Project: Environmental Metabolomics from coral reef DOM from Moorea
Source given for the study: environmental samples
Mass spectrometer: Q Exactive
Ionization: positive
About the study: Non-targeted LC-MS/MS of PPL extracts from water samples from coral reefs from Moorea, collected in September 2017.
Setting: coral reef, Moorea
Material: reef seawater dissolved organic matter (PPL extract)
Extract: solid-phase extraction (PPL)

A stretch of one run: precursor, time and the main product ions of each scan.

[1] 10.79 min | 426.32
moz: [366.198, 282.139, 365.194, 281.136, 227.180, 285.221, 310.135, 207.063, 370.157, 208.067, 408.365, 81.070, 95.086, 145.101]
RelativeIntensity: [1.000, 0.201, 0.110, 0.108, 0.068, 0.066, 0.066, 0.058, 0.050, 0.049, 0.040, 0.040, 0.038, 0.038]

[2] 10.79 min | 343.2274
moz: [283.206, 227.144, 157.101, 209.133, 143.086, 145.101, 199.149, 119.086, 171.117, 255.211, 159.117, 131.086, 81.070, 107.086]
RelativeIntensity: [1.000, 0.655, 0.586, 0.508, 0.504, 0.483, 0.442, 0.422, 0.388, 0.378, 0.371, 0.368, 0.355, 0.354]

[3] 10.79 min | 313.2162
moz: [313.214, 281.190, 109.101, 197.133, 253.195, 171.117, 109.065, 169.101, 81.070, 155.086, 183.117, 203.143, 143.086, 99.080]
RelativeIntensity: [1.000, 0.714, 0.660, 0.588, 0.579, 0.341, 0.338, 0.337, 0.333, 0.321, 0.313, 0.311, 0.304, 0.303]

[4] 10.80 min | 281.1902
moz: [281.189, 225.128, 197.133, 223.148, 253.195, 169.101, 263.180, 155.086, 183.117, 239.143, 207.117, 221.133, 157.101, 211.148]
RelativeIntensity: [1.000, 0.224, 0.172, 0.160, 0.148, 0.136, 0.123, 0.123, 0.123, 0.104, 0.096, 0.096, 0.094, 0.089]

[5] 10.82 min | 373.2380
moz: [313.216, 281.190, 197.133, 253.195, 81.070, 183.117, 157.101, 169.101, 211.148, 155.086, 225.128, 143.086, 373.235, 145.101]
RelativeIntensity: [1.000, 0.881, 0.776, 0.714, 0.673, 0.577, 0.541, 0.531, 0.482, 0.463, 0.458, 0.427, 0.422, 0.401]

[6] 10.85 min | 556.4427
moz: [89.060, 133.086, 177.112, 85.101, 257.248, 539.416, 117.091, 87.044, 371.228, 301.274, 97.101, 111.117]
RelativeIntensity: [1.000, 0.550, 0.169, 0.166, 0.080, 0.079, 0.063, 0.047, 0.046, 0.041, 0.039, 0.032]

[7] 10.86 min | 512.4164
moz: [89.060, 133.086, 177.112, 85.101, 495.390, 327.202, 257.248, 117.091, 301.274, 97.101, 87.044, 111.117]
RelativeIntensity: [1.000, 0.565, 0.174, 0.171, 0.118, 0.078, 0.069, 0.056, 0.046, 0.044, 0.037, 0.031]

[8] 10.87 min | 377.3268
moz: [89.060, 195.123, 133.086, 85.101, 177.113, 151.097, 107.070, 97.101, 99.117, 111.117]
RelativeIntensity: [1.000, 0.506, 0.504, 0.468, 0.109, 0.076, 0.062, 0.043, 0.035, 0.033]

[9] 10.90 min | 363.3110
moz: [89.060, 133.086, 195.123, 85.101, 177.112, 107.070, 151.097, 363.310]
RelativeIntensity: [1.000, 0.346, 0.173, 0.169, 0.062, 0.057, 0.054, 0.042]

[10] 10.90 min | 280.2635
moz: [95.086, 263.237, 81.070, 245.227, 109.101, 280.263, 83.086, 97.101, 123.117, 121.101, 133.101, 147.117, 135.117, 149.133]
RelativeIntensity: [1.000, 0.973, 0.912, 0.749, 0.748, 0.740, 0.565, 0.464, 0.395, 0.317, 0.300, 0.294, 0.275, 0.266]

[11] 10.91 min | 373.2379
moz: [85.065, 281.190, 197.133, 253.195, 225.128, 169.101, 183.117, 157.101, 313.216, 155.086, 239.143, 211.148, 159.117, 145.101]
RelativeIntensity: [1.000, 0.354, 0.236, 0.227, 0.180, 0.129, 0.128, 0.121, 0.119, 0.110, 0.099, 0.092, 0.087, 0.086]

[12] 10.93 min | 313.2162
moz: [109.101, 281.190, 313.216, 197.133, 253.195, 81.070, 109.065, 203.143, 169.101, 171.117, 155.086, 143.086, 157.101, 95.086]
RelativeIntensity: [1.000, 0.714, 0.643, 0.607, 0.554, 0.490, 0.451, 0.400, 0.394, 0.376, 0.375, 0.365, 0.352, 0.350]

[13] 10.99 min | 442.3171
moz: [117.055, 299.149, 121.065, 165.091, 85.101, 215.164, 87.044, 291.232, 109.101, 93.070, 135.080, 221.117, 95.086, 81.070]
RelativeIntensity: [1.000, 0.159, 0.123, 0.113, 0.096, 0.092, 0.075, 0.074, 0.051, 0.048, 0.048, 0.047, 0.045, 0.044]

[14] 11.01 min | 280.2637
moz: [263.237, 95.086, 280.262, 245.227, 81.070, 109.101, 83.086, 97.101, 123.117, 121.101, 133.101, 149.133, 135.117, 161.133]
RelativeIntensity: [1.000, 0.920, 0.901, 0.787, 0.756, 0.634, 0.512, 0.360, 0.298, 0.290, 0.270, 0.248, 0.243, 0.233]

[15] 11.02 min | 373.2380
moz: [281.190, 253.195, 197.133, 225.128, 183.117, 313.216, 169.101, 157.101, 105.070, 263.180, 207.117, 143.086, 155.086, 145.101]
RelativeIntensity: [1.000, 0.857, 0.617, 0.520, 0.459, 0.417, 0.407, 0.385, 0.324, 0.314, 0.293, 0.287, 0.283, 0.281]

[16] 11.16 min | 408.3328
moz: [117.055, 223.118, 89.060, 85.101, 163.097, 257.248, 87.044, 161.081]
RelativeIntensity: [1.000, 0.157, 0.139, 0.071, 0.053, 0.043, 0.040, 0.035]

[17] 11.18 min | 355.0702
moz: [285.010, 91.057, 355.070, 268.979, 303.020, 114.073, 314.260, 81.070]
RelativeIntensity: [1.000, 0.962, 0.817, 0.199, 0.118, 0.085, 0.057, 0.041]

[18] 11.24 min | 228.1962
moz: [95.086, 175.148, 109.101, 163.965, 81.070, 83.086, 193.159, 116.952, 97.101, 133.101, 119.086, 118.967, 117.959, 228.197]
RelativeIntensity: [1.000, 0.931, 0.646, 0.451, 0.421, 0.405, 0.368, 0.353, 0.298, 0.233, 0.206, 0.175, 0.171, 0.156]

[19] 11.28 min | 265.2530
moz: [265.252, 95.086, 121.101, 97.101, 81.070, 135.117, 111.117, 111.080, 83.086, 209.133, 109.101, 123.117, 247.243, 195.118]
RelativeIntensity: [1.000, 0.339, 0.335, 0.207, 0.193, 0.182, 0.153, 0.148, 0.146, 0.146, 0.138, 0.137, 0.134, 0.129]

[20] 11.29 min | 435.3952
moz: [154.123, 171.149, 109.101, 137.096, 95.086]
RelativeIntensity: [1.000, 0.543, 0.101, 0.039, 0.037]

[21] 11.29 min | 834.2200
moz: [355.070, 299.062, 91.058, 285.010, 359.029, 225.043, 223.064, 429.090, 371.102, 167.056, 268.979, 281.052, 373.080, 239.096]
RelativeIntensity: [1.000, 0.875, 0.869, 0.644, 0.575, 0.313, 0.230, 0.226, 0.198, 0.183, 0.130, 0.128, 0.100, 0.096]

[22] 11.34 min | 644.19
moz: [299.062, 355.070, 285.009, 225.044, 91.058, 223.064, 281.052, 297.082, 418.998, 359.027, 297.048, 429.088, 167.056, 119.085]
RelativeIntensity: [1.000, 0.747, 0.285, 0.256, 0.251, 0.200, 0.121, 0.060, 0.050, 0.049, 0.048, 0.045, 0.043, 0.042]

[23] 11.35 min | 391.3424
moz: [89.060, 133.086, 195.123, 85.101, 177.112, 151.097, 107.070, 350.260, 391.340, 358.170, 97.101]
RelativeIntensity: [1.000, 0.395, 0.191, 0.173, 0.061, 0.054, 0.049, 0.046, 0.040, 0.039, 0.033]

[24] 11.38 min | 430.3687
moz: [93.070, 133.101, 151.112, 168.139, 110.097, 81.070, 105.070, 109.101, 95.086, 91.054, 150.128, 107.086, 263.238, 98.097]
RelativeIntensity: [1.000, 0.796, 0.531, 0.330, 0.158, 0.145, 0.095, 0.090, 0.087, 0.084, 0.080, 0.076, 0.068, 0.063]

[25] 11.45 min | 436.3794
moz: [172.133, 154.123, 109.101, 418.369, 140.107, 95.086, 137.096]
RelativeIntensity: [1.000, 0.654, 0.104, 0.079, 0.074, 0.052, 0.039]

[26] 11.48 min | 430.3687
moz: [93.070, 133.101, 430.363, 168.139, 151.112, 150.128, 110.097, 81.070, 95.086, 107.086, 109.101, 105.070, 91.054, 121.102]
RelativeIntensity: [1.000, 0.902, 0.902, 0.750, 0.615, 0.176, 0.176, 0.144, 0.118, 0.113, 0.110, 0.102, 0.101, 0.054]

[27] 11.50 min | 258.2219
moz: [148.112, 258.222, 226.181, 106.065]
RelativeIntensity: [1.000, 0.608, 0.135, 0.080]

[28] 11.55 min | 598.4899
moz: [89.060, 133.086, 177.113, 85.102, 581.468, 97.101, 117.091, 371.227, 87.044, 111.117, 221.139]
RelativeIntensity: [1.000, 0.618, 0.170, 0.157, 0.083, 0.076, 0.075, 0.074, 0.056, 0.052, 0.047]

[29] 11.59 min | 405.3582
moz: [89.060, 133.086, 195.123, 85.101, 151.096, 177.112, 97.101, 136.112, 83.086, 107.070, 364.276]
RelativeIntensity: [1.000, 0.372, 0.248, 0.171, 0.058, 0.052, 0.047, 0.043, 0.041, 0.040, 0.036]

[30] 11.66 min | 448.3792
moz: [186.149, 154.123, 416.354, 109.101, 95.086, 339.159, 398.343]
RelativeIntensity: [1.000, 0.390, 0.074, 0.070, 0.047, 0.037, 0.033]
